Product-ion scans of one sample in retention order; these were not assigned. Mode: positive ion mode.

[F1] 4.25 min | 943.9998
943.989 100
935.459 15
871.372 11
699.002 7
670.396 11
454.214 8
435.150 8
397.046 7
381.251 8
284.196 9
271.135 8
262.192 10
217.126 9
175.035 9

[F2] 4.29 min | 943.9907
746.912 46
702.967 50
669.256 63
638.965 51
536.089 66
534.894 88
481.305 88
407.144 69
364.124 53
287.135 50
244.129 59
197.116 59
169.133 88
103.057 100

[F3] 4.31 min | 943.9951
943.986 100
920.568 5
903.980 5
902.914 6
751.998 10
603.335 7
595.316 23
503.065 6
492.137 10
484.830 10
410.211 8
386.225 11
200.107 8
173.079 12

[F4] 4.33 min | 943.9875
943.988 100
938.518 12
845.895 10
831.405 10
704.079 10
657.358 12
545.919 9
461.131 12
344.197 13
321.242 10
298.898 10
249.133 9
248.817 8
201.086 8

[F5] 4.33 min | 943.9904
673.664 57
617.037 69
585.710 49
571.803 32
546.252 49
394.177 66
386.979 35
381.988 91
362.800 62
344.152 72
258.134 56
229.071 59
155.071 75
136.076 100

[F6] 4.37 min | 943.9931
943.987 100
915.011 9
830.433 13
790.007 8
789.876 9
540.726 8
452.938 8
452.770 8
374.464 12
339.931 8
321.216 9
248.921 8
198.088 8
99.042 10

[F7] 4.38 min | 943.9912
943.987 100
917.871 11
852.370 9
789.990 11
778.993 13
679.009 7
657.983 8
596.843 8
556.817 7
383.207 9
317.824 8
241.111 7
135.002 11
95.051 13

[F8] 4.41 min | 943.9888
943.989 100
942.487 9
940.349 4
647.262 6
613.226 7
587.310 7
522.974 11
444.915 6
394.813 6
367.065 5
355.096 4
311.066 8
231.122 4
173.073 4

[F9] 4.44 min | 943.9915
943.992 100
942.084 7
907.394 9
860.938 9
809.041 9
786.116 9
732.160 7
696.904 13
694.308 9
395.995 8
243.129 15
226.938 12
218.906 8
155.068 13

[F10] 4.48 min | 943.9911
943.989 100
915.517 5
880.105 6
844.526 5
843.963 4
659.627 4
638.295 4
631.305 4
597.051 5
510.704 5
501.779 6
428.986 6
357.763 5
324.228 4

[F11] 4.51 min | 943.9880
943.995 100
929.711 11
928.477 6
819.997 10
788.816 9
770.891 7
640.916 11
519.833 11
453.943 11
441.006 10
422.791 12
384.116 10
204.081 12
203.083 7

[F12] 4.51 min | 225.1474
225.148 100
210.126 10
207.171 9
200.970 4
175.155 17
160.928 9
81.963 7

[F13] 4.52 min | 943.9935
943.985 100
917.896 4
789.994 4
688.642 5
686.356 4
677.979 10
597.015 5
528.915 6
515.160 5
378.288 6
367.144 7
318.183 6
303.011 5
215.142 12

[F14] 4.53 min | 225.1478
225.148 100
202.123 10
180.015 11
165.130 11
142.975 9

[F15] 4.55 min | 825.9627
825.971 100
695.949 11
693.938 12
599.130 11
579.922 9
565.955 10
547.934 10
469.905 11
367.190 9
351.956 10
348.968 11
247.895 10
245.897 15
244.878 10

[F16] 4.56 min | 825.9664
825.961 100
822.995 8
693.976 10
657.720 8
653.809 15
614.165 9
582.922 11
581.941 14
561.921 11
481.965 10
343.956 10
339.908 11
287.159 9
245.894 9

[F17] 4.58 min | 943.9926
944.000 100
941.528 7
901.987 8
852.987 4
847.943 5
779.450 5
753.526 6
645.166 10
602.896 9
348.849 6
275.111 8
155.074 10

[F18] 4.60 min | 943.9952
943.992 100
860.915 7
746.841 7
729.221 8
579.057 11
567.734 7
565.287 7
377.190 9
296.188 9
233.110 9
229.151 9
187.788 9
155.066 12
82.064 9

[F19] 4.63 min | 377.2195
377.217 100
356.896 12
344.029 3
332.227 7
304.186 7
175.036 5

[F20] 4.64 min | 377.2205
377.215 100
343.208 9
335.159 8
334.134 10
329.953 6
315.128 10
303.042 8
277.907 10
252.957 9
246.188 13
239.073 9
180.972 14
176.952 9
123.108 23

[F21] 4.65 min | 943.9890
943.987 100
848.995 11
800.255 7
751.008 9
748.008 9
712.467 8
667.275 5
635.221 11
565.778 11
431.947 6
380.834 6
339.091 13
290.945 9
198.991 15

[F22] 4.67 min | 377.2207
377.215 100
375.181 10
335.285 14
99.040 13

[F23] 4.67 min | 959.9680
959.956 100
957.994 24
940.975 24
882.678 40
774.578 14
707.269 17
604.180 23
447.179 15
290.101 26
265.994 30
228.912 39
221.028 24
213.109 34
153.092 32

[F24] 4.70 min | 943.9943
943.983 100
798.478 7
635.443 9
606.451 9
605.456 8
454.370 9
443.385 8
441.367 25
423.351 23
236.194 7
229.198 7
226.950 7
193.154 6
159.113 6

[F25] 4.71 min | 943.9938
943.989 100
635.389 13
617.403 11
442.365 18
441.376 42
441.344 19
424.373 10
423.357 9
405.347 10
301.251 9
244.046 10
217.193 11
163.059 9
141.024 10

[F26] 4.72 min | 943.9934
943.998 100
709.112 10
599.396 11
548.347 9
441.377 13
441.349 16
425.376 11
424.344 13
423.361 17
323.076 9
275.243 10
229.197 8
148.066 8
111.080 8

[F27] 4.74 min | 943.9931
943.994 100
941.018 10
750.801 10
657.964 10
441.367 9
441.301 11
436.888 8
424.364 10
420.923 11
356.894 12
351.298 12
293.123 8
273.101 8
199.096 13

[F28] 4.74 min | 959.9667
959.979 100
957.971 27
957.517 10
927.399 9
625.919 8
601.105 10
567.949 9
514.933 10
447.923 9
438.809 11
415.881 11
403.199 10
339.231 19
173.074 18

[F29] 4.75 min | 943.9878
943.994 100
812.718 6
594.366 7
584.336 5
423.372 9
342.870 6
328.822 4
323.096 4
247.198 8
233.184 7

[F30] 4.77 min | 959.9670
959.966 100
957.961 31
901.978 15
862.817 16
825.320 20
713.952 18
562.852 15
545.022 14
424.475 32
404.028 19
376.912 14
312.964 25
291.990 13
285.161 18

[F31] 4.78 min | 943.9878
943.995 100
923.074 4
883.028 3
716.393 8
701.193 4
643.997 4
575.087 2
414.943 4
385.000 4
282.903 4
270.887 3
235.113 5

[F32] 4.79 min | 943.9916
943.987 100
855.782 7
855.407 7
844.879 8
780.800 7
600.312 9
544.272 7
480.875 7
476.153 7
466.755 11
429.153 8
327.166 6
283.879 7
223.886 9

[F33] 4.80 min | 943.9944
943.994 100
942.135 4
934.016 6
923.234 6
901.991 6
761.718 3
648.316 7
425.024 6
384.933 7
264.960 6
198.965 10
191.081 5
141.064 13
127.034 10

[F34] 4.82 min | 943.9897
943.996 100
942.416 3
917.871 6
882.695 5
822.032 6
790.004 5
766.136 2
614.780 7
535.125 5
455.098 5
300.914 8

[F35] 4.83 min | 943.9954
943.989 100
939.326 8
825.978 8
776.969 3
710.655 8
577.085 7
509.046 8
480.485 10
456.259 9
386.474 14
371.164 12
371.083 7
334.083 9
319.931 8

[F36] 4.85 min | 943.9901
943.992 100
841.937 8
678.938 14
642.829 5
551.258 9
527.244 5
496.819 8
467.131 5
413.852 5
325.205 9
298.914 10
283.067 12
272.154 10
205.111 7

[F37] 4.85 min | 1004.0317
945.010 21
944.940 8
943.998 100
943.732 8
616.925 8
483.003 8
461.104 11
442.803 12
404.820 7
381.136 9
294.931 11
283.134 9
261.138 15
86.094 15

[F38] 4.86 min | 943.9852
943.985 100
622.965 5
535.801 4
530.717 12
423.891 11
321.216 11
317.110 8
280.921 14
278.078 7
268.884 9

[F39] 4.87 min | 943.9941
943.980 100
923.018 8
866.322 2
832.132 5
788.822 5
765.309 3
762.249 2
690.074 2
662.628 5
419.048 7
389.002 6
301.859 5
265.139 6
199.110 8

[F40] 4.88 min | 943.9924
943.979 100
834.448 3
789.990 6
745.813 4
585.626 3
522.046 10
500.125 3
430.815 5
424.913 11
338.761 2
291.105 6
215.161 9
179.888 3
111.041 7

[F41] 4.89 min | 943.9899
943.996 100
941.505 7
939.522 4
923.049 8
861.764 8
780.659 16
769.877 8
768.722 11
478.950 7
359.074 9
309.118 14
273.228 11
221.196 13

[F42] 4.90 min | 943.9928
943.986 100
902.093 13
901.995 9
782.399 7
709.592 7
660.350 25
618.825 11
494.209 10
439.350 20
421.340 15
406.883 13
271.050 13
194.932 15
155.068 16

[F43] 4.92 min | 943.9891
943.985 100
820.596 8
763.867 11
678.890 9
677.975 7
672.937 10
613.289 7
612.840 10
439.353 19
413.303 8
299.105 11
205.107 10
169.131 12
155.063 13

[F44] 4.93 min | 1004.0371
962.905 6
945.007 66
944.887 16
943.996 100
844.882 12
733.967 16
666.953 10
580.022 10
545.905 22
497.229 17
457.227 18
437.159 12
229.156 44
173.083 22

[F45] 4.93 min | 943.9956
883.316 75
880.992 71
794.220 48
793.461 44
732.947 92
589.060 63
562.849 48
464.964 54
421.046 75
364.856 85
321.988 100
235.072 96
173.134 94
129.087 48

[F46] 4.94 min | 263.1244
263.122 100
261.174 11
203.038 15
202.934 16

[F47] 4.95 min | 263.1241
263.125 100
259.044 9
231.128 11
219.032 5
195.973 5
162.999 7
85.070 12

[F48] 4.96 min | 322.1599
315.111 23
297.062 21
281.132 30
281.022 18
263.124 100
99.983 20
82.024 33
82.009 17

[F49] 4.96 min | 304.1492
282.145 10
281.144 33
266.122 7
264.126 22
263.286 10
263.124 100

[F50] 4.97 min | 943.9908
943.986 100
942.427 12
922.013 10
911.209 5
811.014 13
592.726 8
538.242 6
537.009 3
530.947 11
449.037 8
335.082 5
330.868 17
270.997 11
196.061 14

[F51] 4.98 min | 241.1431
241.144 12
185.080 6
182.124 33
181.870 3
181.120 100
181.092 18
176.790 4
156.076 5
155.066 14
109.064 3
88.083 12
87.079 69

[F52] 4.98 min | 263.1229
263.126 100
147.028 6

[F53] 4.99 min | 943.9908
941.272 89
940.960 68
735.378 57
651.185 74
409.014 85
312.167 100
307.142 68
244.129 66
206.992 74
155.071 96

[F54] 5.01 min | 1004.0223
944.999 42
943.992 100
942.951 13
827.213 13
760.052 16
660.015 19
644.422 25
616.767 11
547.316 25
500.782 10
456.891 19
397.192 16
311.044 23
177.029 13

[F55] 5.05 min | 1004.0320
947.029 7
945.998 6
944.988 22
944.913 8
943.992 100
910.907 10
802.324 8
715.358 10
710.081 5
344.134 8
335.122 14
321.922 7
86.910 9
83.026 19

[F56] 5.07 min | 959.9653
959.967 100
957.988 38
899.955 13
822.821 12
708.854 24
590.796 17
475.057 17
378.318 32
325.171 11
276.132 27
246.953 26
245.099 20
225.014 18
159.085 20

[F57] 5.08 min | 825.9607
825.961 100
823.005 15
693.915 20
614.333 13
513.299 13
390.957 13
364.938 14
358.892 12
265.900 12
247.940 17
236.176 13
203.134 12
191.117 12
86.093 17

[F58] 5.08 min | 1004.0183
1002.265 8
946.027 17
945.161 9
944.988 17
944.911 11
943.992 100
793.965 12
720.815 10
700.902 14
687.645 8
540.000 7
498.984 8
363.962 14
344.823 14

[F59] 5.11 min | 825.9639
825.956 100
693.964 23
689.388 10
581.931 17
494.972 10
461.939 10
429.893 13
345.942 14
326.239 10
311.170 11
300.134 10
255.181 11
246.914 11
233.160 10

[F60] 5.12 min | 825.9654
825.966 100
744.969 15
694.922 11
646.873 9
626.104 9
587.293 10
581.949 15
538.342 9
449.936 9
337.910 11
313.150 9
292.975 9
261.163 8
245.939 11

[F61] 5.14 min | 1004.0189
962.946 21
949.848 9
945.976 9
945.001 21
943.988 100
943.924 20
840.315 8
723.001 12
615.277 8
586.259 10
421.191 11
369.193 8
363.187 16
244.097 16

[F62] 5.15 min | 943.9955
943.991 100
912.901 4
848.195 20
736.125 6
673.040 12
653.972 6
587.774 11
575.665 4
569.714 11
501.304 10
483.174 10
428.835 11
291.015 8
255.121 10

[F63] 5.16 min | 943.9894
943.995 100
881.912 8
730.766 9
678.956 10
566.836 9
559.115 7
552.331 6
488.098 8
431.039 10
406.929 9
389.205 21
329.156 15
261.122 6
259.930 9

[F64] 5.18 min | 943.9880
943.995 100
901.977 5
812.551 9
811.103 9
653.622 9
583.235 9
570.839 11
400.875 11
274.963 7

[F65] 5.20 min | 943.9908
943.990 100
923.019 5
888.610 9
696.074 5
548.135 9
527.944 16
527.259 14
437.193 20
416.225 22
371.033 11
339.089 18
327.072 13
308.035 10

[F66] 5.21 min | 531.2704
531.269 34
412.209 8
398.214 8
397.210 9
307.114 5
264.127 5
263.123 17
244.027 5
237.147 5
151.077 5
133.062 16
120.084 5
119.083 100
111.039 5

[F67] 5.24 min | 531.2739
531.279 32
411.188 25
263.980 21
263.132 30
235.138 17
235.116 20
173.121 18
173.096 20
133.056 20
119.085 100
118.083 45
111.049 20
100.950 19
99.046 16

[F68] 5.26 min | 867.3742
829.413 8
824.352 8
800.972 10
456.155 15
455.200 17
455.144 20
455.109 12
454.175 41
453.164 100
452.983 12
451.177 9
381.176 9
315.065 12
165.967 10

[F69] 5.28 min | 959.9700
959.976 100
958.022 13
791.612 11
789.969 11
586.214 25
565.949 17
565.133 13
487.927 12
404.961 15
369.176 12
345.157 14
321.188 12
249.099 20
214.937 17

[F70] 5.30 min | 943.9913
840.762 48
819.981 30
678.849 66
639.751 50
637.653 100
453.975 92
401.226 78
390.193 78
388.193 72
364.989 60
245.143 82

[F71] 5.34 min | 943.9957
944.005 100
905.233 5
846.506 3
795.618 8
780.880 5
718.067 4
679.391 6
638.984 10
546.980 7
406.790 6
358.973 7
306.109 5
252.898 8
129.105 7

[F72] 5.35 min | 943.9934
943.992 100
895.029 7
840.797 7
827.034 8
730.945 6
659.942 5
656.911 5
653.047 8
644.656 9
585.204 9
540.063 7
476.679 7
432.752 7
235.117 8

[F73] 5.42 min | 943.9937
943.984 100
940.987 6
888.392 6
847.712 6
789.989 5
760.687 4
690.202 5
606.966 5
589.102 10
514.910 10
260.156 6
194.922 10

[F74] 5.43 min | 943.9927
944.004 100
940.642 4
713.037 10
705.072 7
668.136 6
553.887 7
505.269 7
448.910 4
424.978 7
294.004 7
194.056 12
155.069 10

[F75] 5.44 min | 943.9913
943.988 100
927.486 5
921.993 8
921.180 4
761.983 4
718.851 8
708.870 7
702.944 11
660.994 5
395.790 6
355.033 9
280.918 8
250.884 10

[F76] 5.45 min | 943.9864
943.996 100
942.464 9
941.426 8
922.916 7
900.072 7
873.425 9
822.939 13
728.974 7
704.778 10
410.938 15
352.150 14
325.175 8
310.223 13
302.093 12

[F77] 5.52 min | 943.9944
943.995 100
897.994 4
831.301 7
787.043 4
756.215 6
583.254 4
557.006 10
474.934 8
440.243 5
427.839 7
382.240 7

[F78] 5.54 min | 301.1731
301.177 100
299.156 13
258.251 21
159.152 4
126.022 19

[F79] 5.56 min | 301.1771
301.178 100
272.219 19
241.146 11

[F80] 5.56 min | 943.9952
943.989 100
887.092 6
866.092 11
699.294 5
677.967 9
623.089 5
616.016 6
489.026 9
482.255 15
470.193 7
468.750 7
454.898 8
345.215 10
216.932 15

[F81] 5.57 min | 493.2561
493.258 100
491.329 13
402.198 20
401.227 18
401.166 13
399.028 9
311.834 8
299.248 11
287.157 19
279.094 18
196.016 10
195.917 20
194.990 10
176.992 39

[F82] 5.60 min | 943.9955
944.009 100
943.982 97
929.127 8
913.955 5
905.627 8
900.861 6
818.007 6
718.185 7
668.956 8
429.086 12

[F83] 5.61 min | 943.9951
943.990 100
861.114 20
742.541 14
540.872 9
508.721 8
472.238 9
393.284 23
299.255 18
201.095 14

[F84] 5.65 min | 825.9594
825.958 100
713.982 10
641.003 11
561.826 7
487.932 9
474.937 7
469.931 11
355.922 7
337.903 9
268.877 7
263.892 9
255.018 12
253.879 7
247.897 14

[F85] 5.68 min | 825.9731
825.968 100
823.010 14
609.172 14
589.012 15
581.899 13
515.237 14
468.919 18
356.877 11
307.912 11
254.928 11
245.916 13
245.876 14
231.075 13
228.913 11

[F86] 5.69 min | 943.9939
943.993 100
864.969 8
841.467 6
713.050 5
709.397 5
625.252 15
535.987 4
531.010 8
427.189 6
242.893 8

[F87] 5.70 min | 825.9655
825.964 100
809.005 15
583.929 13
577.987 11
471.904 12
447.928 16
418.210 14
391.936 14
338.893 11
291.910 19
254.925 22
235.100 15
234.936 13
173.017 23

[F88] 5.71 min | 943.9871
943.994 100
884.994 7
883.037 12
859.079 7
789.994 11
741.011 12
667.151 10
645.409 8
586.719 6
582.896 9
580.021 16
552.603 6
458.186 4
349.028 12

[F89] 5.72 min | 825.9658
825.967 100
780.934 8
741.013 7
694.955 7
581.982 8
457.961 10
419.939 12
417.934 8
265.900 13
263.907 7
256.956 9
245.907 11
245.852 9
201.045 12

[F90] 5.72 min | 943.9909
943.990 100
905.098 3
902.003 12
894.839 9
524.727 6
491.046 8

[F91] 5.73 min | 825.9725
825.970 100
695.959 9
676.001 11
635.754 9
445.078 9
338.912 10
317.064 18
299.057 12
268.879 9
265.904 12
236.937 9
230.927 10
227.921 9
173.126 9

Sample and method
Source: Staphylococcus aureus
Mass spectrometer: maXis
Preparation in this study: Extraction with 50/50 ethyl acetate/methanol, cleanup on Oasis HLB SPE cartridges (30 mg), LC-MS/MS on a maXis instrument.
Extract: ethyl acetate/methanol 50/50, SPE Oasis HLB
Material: bacterial isolate extract
Clinical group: atopic dermatitis
Study: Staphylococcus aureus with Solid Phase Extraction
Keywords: metabolomics, LC-MS
Repository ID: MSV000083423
